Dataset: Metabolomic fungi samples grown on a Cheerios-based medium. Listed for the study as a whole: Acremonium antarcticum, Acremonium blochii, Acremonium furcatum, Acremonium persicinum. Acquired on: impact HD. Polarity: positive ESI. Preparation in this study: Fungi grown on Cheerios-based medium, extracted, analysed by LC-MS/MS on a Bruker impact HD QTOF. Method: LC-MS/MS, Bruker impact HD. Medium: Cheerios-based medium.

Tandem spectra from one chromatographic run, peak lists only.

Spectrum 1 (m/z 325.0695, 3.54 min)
97.070:6%, 111.044:13%, 111.083:6%, 121.024:7%, 123.081:37%, 131.088:7%, 135.082:10%, 135.116:6%, 137.061:6%, 145.064:6%, 147.079:7%, 149.095:6%, 151.078:6%, 167.072:8%, 173.061:12%, 179.064:8%, 209.079:20%, 221.080:18%, 249.081:7%, 269.042:6%, 323.191:6%, 325.070:100%

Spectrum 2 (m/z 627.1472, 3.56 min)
151.040:4%, 315.088:100%, 316.090:13%, 337.069:14%

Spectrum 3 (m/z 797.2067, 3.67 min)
151.040:87%, 152.043:7%, 231.066:10%, 249.077:100%, 250.080:14%, 251.091:6%, 399.110:6%

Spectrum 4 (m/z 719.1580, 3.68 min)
123.043:5%, 151.040:12%, 249.076:8%, 359.150:7%, 371.074:100%, 372.078:20%, 385.091:28%, 386.098:6%

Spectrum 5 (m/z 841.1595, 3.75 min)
151.040:100%, 152.043:8%, 167.035:21%, 483.093:20%, 484.098:5%, 525.103:28%, 526.108:8%, 675.134:13%, 676.138:5%

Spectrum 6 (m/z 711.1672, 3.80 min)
167.035:55%, 168.036:5%, 217.051:4%, 245.043:5%, 257.084:16%, 263.057:16%, 285.077:13%, 345.098:18%, 367.080:100%, 367.178:8%, 368.085:19%, 369.094:9%, 369.186:5%, 427.101:8%

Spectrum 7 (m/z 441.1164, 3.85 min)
381.096:100%, 382.099:22%, 383.102:4%, 441.117:22%

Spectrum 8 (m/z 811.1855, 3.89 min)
151.040:100%, 152.043:10%, 469.114:19%, 470.117:5%, 493.115:4%, 511.124:37%, 512.127:12%, 619.145:4%, 661.156:19%, 662.160:7%

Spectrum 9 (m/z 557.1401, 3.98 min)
378.088:100%, 379.091:11%

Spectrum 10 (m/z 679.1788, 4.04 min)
136.077:8%, 137.082:5%, 151.040:23%, 207.101:6%, 223.063:11%, 249.074:7%, 269.080:4%, 351.087:5%, 381.095:13%, 383.112:100%, 384.115:17%, 411.141:28%, 412.144:7%, 527.118:5%

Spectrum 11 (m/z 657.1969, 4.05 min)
151.039:9%, 223.062:43%, 224.065:7%, 383.111:100%, 384.115:29%, 655.278:14%

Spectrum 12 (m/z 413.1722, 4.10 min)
151.039:12%, 195.081:4%, 210.069:8%, 225.094:5%, 238.065:6%, 239.071:9%, 253.087:15%, 267.067:8%, 269.082:15%, 297.077:100%, 298.081:23%
